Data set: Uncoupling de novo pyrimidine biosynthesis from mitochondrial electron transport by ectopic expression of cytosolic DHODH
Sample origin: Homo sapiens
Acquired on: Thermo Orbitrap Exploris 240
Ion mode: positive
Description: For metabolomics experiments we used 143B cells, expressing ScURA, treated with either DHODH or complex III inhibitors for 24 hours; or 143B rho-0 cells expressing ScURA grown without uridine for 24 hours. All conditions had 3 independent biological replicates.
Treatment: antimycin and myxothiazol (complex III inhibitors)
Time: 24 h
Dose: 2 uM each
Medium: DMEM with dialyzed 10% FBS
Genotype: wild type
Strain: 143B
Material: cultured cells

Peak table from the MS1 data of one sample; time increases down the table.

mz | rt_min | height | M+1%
408.819 | 15.65 | 1.1e5 | -
348.881 | 15.68 | 1.7e5 | -
432.864 | 15.68 | 9.3e4 | -
240.144 | 15.68 | 8.6e4 | -
470.820 | 15.68 | 8.2e4 | -
342.848 | 15.70 | 1.9e5 | -
364.855 | 15.72 | 9.1e4 | -
171.113 | 15.75 | 1.2e6 | -
568.809 | 15.75 | 8.7e4 | -
304.892 | 15.75 | 8.3e4 | -
264.899 | 15.76 | 9.4e5 | -
500.801 | 15.76 | 1.2e5 | -
302.855 | 15.81 | 2.8e5 | -
546.827 | 15.81 | 1.3e5 | -
74.097 | 15.81 | 1.1e5 | -
484.827 | 15.84 | 1.7e5 | -
296.847 | 15.86 | 9.1e4 | -
193.998 | 15.87 | 7.0e5 | -
258.891 | 15.87 | 4.8e5 | -
280.873 | 15.87 | 4.6e5 | -
242.917 | 15.89 | 1.3e6 | -
194.085 | 15.89 | 8.8e5 | -
462.845 | 15.89 | 4.1e5 | -
478.819 | 15.89 | 2.1e5 | -
562.802 | 15.89 | 8.5e4 | -
682.774 | 15.92 | 9.8e4 | -
440.863 | 15.94 | 5.4e5 | -
171.113 | 15.95 | 1.4e6 | -
654.785 | 15.95 | 1.0e5 | -
236.909 | 15.97 | 4.4e5 | -
456.837 | 15.97 | 2.5e5 | -
660.792 | 15.97 | 1.3e5 | -
434.855 | 15.98 | 2.6e5 | -
163.133 | 15.98 | 8.5e4 | -
632.803 | 16.00 | 9.8e4 | -
638.810 | 16.05 | 1.8e5 | -
194.085 | 16.11 | 1.3e6 | -
610.820 | 16.11 | 9.7e4 | -
418.881 | 16.12 | 7.4e5 | -
594.845 | 16.12 | 3.5e5 | -
412.873 | 16.12 | 2.3e5 | -
616.827 | 16.14 | 2.5e5 | -
214.927 | 16.14 | 1.5e5 | -
156.077 | 16.17 | 9.6e4 | -
74.097 | 16.20 | 1.3e5 | -
588.839 | 16.20 | 8.0e4 | -
396.899 | 16.25 | 1.0e6 | -
792.793 | 16.28 | 8.5e4 | -
212.099 | 16.30 | 1.6e5 | 19
770.811 | 16.34 | 1.1e5 | -
234.918 | 16.37 | 8.7e5 | -
168.946 | 16.37 | 1.2e5 | -
299.258 | 16.41 | 9.3e4 | -
240.143 | 16.42 | 1.4e5 | -
302.976 | 16.44 | 1.5e5 | -
390.891 | 16.44 | 1.0e5 | -
104.071 | 16.50 | 9.4e5 | -
344.228 | 16.50 | 8.7e4 | -
193.998 | 16.52 | 1.0e6 | -
748.829 | 16.52 | 1.8e5 | -
212.101 | 16.52 | 1.0e5 | -
220.935 | 16.53 | 1.2e6 | -
418.869 | 16.55 | 8.5e4 | -
212.090 | 16.56 | 1.0e5 | -
594.832 | 16.56 | 8.4e4 | -
280.914 | 16.56 | 8.2e4 | -
572.863 | 16.64 | 5.0e5 | -
396.887 | 16.64 | 1.9e5 | -
118.086 | 16.64 | 9.5e4 | -
550.881 | 16.65 | 6.9e5 | -
257.978 | 16.65 | 2.9e5 | 13
190.107 | 16.67 | 4.9e5 | 10
214.099 | 16.67 | 9.8e4 | -
213.095 | 16.67 | 8.5e4 | -
168.123 | 16.69 | 9.4e4 | -
285.200 | 16.70 | 1.0e5 | -
212.090 | 16.72 | 9.8e4 | -
86.060 | 16.73 | 1.2e5 | -
528.899 | 16.75 | 4.7e5 | -
420.857 | 16.75 | 9.7e4 | -
235.966 | 16.76 | 2.2e5 | -
131.070 | 16.76 | 8.6e4 | -
393.920 | 16.76 | 8.3e4 | -
271.227 | 16.78 | 1.8e5 | -
239.967 | 16.78 | 1.5e5 | -
175.096 | 16.78 | 9.0e4 | -
430.837 | 16.78 | 7.7e4 | -
239.149 | 16.79 | 4.2e5 | -
280.994 | 16.79 | 2.8e5 | -
300.202 | 16.79 | 1.8e5 | -
390.882 | 16.79 | 8.1e4 | -
259.966 | 16.81 | 1.0e5 | -
704.863 | 16.83 | 1.1e5 | -
269.211 | 16.83 | 9.3e4 | -
212.088 | 16.83 | 9.2e4 | -
103.087 | 16.83 | 8.2e4 | -
193.998 | 16.84 | 1.0e6 | -
158.961 | 16.84 | 1.4e5 | -
284.197 | 16.86 | 6.5e5 | -
315.942 | 16.86 | 1.1e5 | -
726.847 | 16.87 | 1.7e5 | -
257.948 | 16.87 | 1.2e5 | -
123.040 | 16.89 | 2.0e5 | -
195.088 | 16.90 | 1.7e5 | -
374.905 | 16.90 | 1.2e5 | -
273.955 | 16.90 | 8.9e4 | -
574.839 | 16.92 | 9.2e4 | -
286.213 | 16.92 | 9.1e4 | -
279.960 | 16.92 | 9.0e4 | -
588.826 | 16.92 | 8.2e4 | -
213.098 | 16.94 | 8.7e5 | -
398.875 | 16.94 | 1.2e5 | -
431.909 | 16.94 | 7.8e4 | -
104.071 | 16.95 | 9.3e5 | -
155.154 | 16.95 | 1.4e5 | -
550.869 | 16.95 | 1.2e5 | -
572.850 | 16.95 | 1.2e5 | -
178.975 | 16.95 | 9.6e4 | -
150.112 | 16.95 | 8.3e4 | -
257.153 | 16.97 | 1.0e5 | -
392.915 | 16.98 | 1.2e5 | -
212.102 | 17.01 | 9.3e4 | -
283.175 | 17.01 | 8.7e4 | -
238.129 | 17.01 | 8.1e4 | -
178.107 | 17.03 | 1.5e5 | -
256.175 | 17.05 | 1.3e5 | -
255.945 | 17.06 | 2.1e5 | -
195.123 | 17.11 | 6.4e5 | -
97.991 | 17.11 | 2.1e5 | -
196.080 | 17.11 | 9.9e4 | -
220.935 | 17.12 | 1.3e6 | -
284.170 | 17.12 | 2.1e5 | -
139.018 | 17.14 | 1.0e5 | -
156.991 | 17.19 | 1.4e5 | -
157.988 | 17.19 | 9.7e4 | -
277.927 | 17.20 | 1.3e5 | -
115.964 | 17.20 | 9.8e4 | -
212.089 | 17.20 | 8.5e4 | -
412.864 | 17.23 | 1.1e5 | -
777.418 | 17.23 | 8.9e4 | -
194.118 | 17.25 | 2.1e5 | -
328.197 | 17.25 | 1.4e5 | -
428.276 | 17.26 | 1.1e5 | -
841.785 | 17.31 | 2.4e5 | -
841.868 | 17.31 | 2.0e5 | -
841.701 | 17.31 | 1.8e5 | 94
842.119 | 17.31 | 1.1e5 | -
777.187 | 17.33 | 9.3e4 | -
776.955 | 17.33 | 8.0e4 | -
841.618 | 17.34 | 1.4e5 | 155
777.341 | 17.34 | 8.7e4 | -
148.097 | 17.37 | 1.2e5 | -
234.918 | 17.41 | 9.9e5 | -
264.899 | 17.41 | 5.4e5 | -
286.881 | 17.41 | 3.2e5 | -
316.188 | 17.41 | 1.7e5 | -
462.845 | 17.41 | 1.5e5 | -
146.165 | 17.47 | 9.7e5 | -
168.946 | 17.47 | 6.6e5 | -
62.982 | 17.47 | 5.4e5 | -
234.918 | 17.47 | 5.0e5 | -
144.927 | 17.47 | 2.2e5 | -
396.332 | 17.47 | 1.0e5 | -
352.306 | 17.48 | 1.8e5 | 19
220.133 | 17.50 | 3.3e5 | 14
276.199 | 17.50 | 1.0e5 | -
161.096 | 17.52 | 1.1e5 | -
223.118 | 17.53 | 1.4e5 | -
243.207 | 17.53 | 8.0e4 | -
220.935 | 17.55 | 1.2e6 | -
340.268 | 17.55 | 4.0e5 | 9
234.185 | 17.55 | 1.8e5 | -
208.170 | 17.58 | 1.2e6 | -
308.280 | 17.58 | 1.4e5 | -
217.107 | 17.59 | 9.6e4 | -
327.008 | 17.61 | 3.5e5 | -
329.005 | 17.61 | 3.4e5 | 12
291.253 | 17.61 | 1.3e5 | -
350.290 | 17.61 | 8.3e4 | -
304.248 | 17.62 | 1.1e5 | -
227.201 | 17.62 | 1.0e5 | -
259.190 | 17.62 | 8.3e4 | -
224.164 | 17.64 | 1.3e6 | 14
247.227 | 17.64 | 1.8e5 | -
197.128 | 17.64 | 1.7e5 | -
199.169 | 17.64 | 1.5e5 | -
316.285 | 17.67 | 1.4e5 | -
236.201 | 17.70 | 1.1e5 | -
104.071 | 17.72 | 9.1e5 | -
225.196 | 17.72 | 2.5e5 | -
223.180 | 17.72 | 2.0e5 | -
181.133 | 17.72 | 9.5e4 | -
89.060 | 17.72 | 8.4e4 | -
278.211 | 17.72 | 8.2e4 | -
235.180 | 17.72 | 7.9e4 | -
432.023 | 17.72 | 7.8e4 | -
238.180 | 17.73 | 1.3e5 | -
388.227 | 17.73 | 1.2e5 | -
232.181 | 17.75 | 1.1e5 | -
279.159 | 17.76 | 7.6e5 | 19
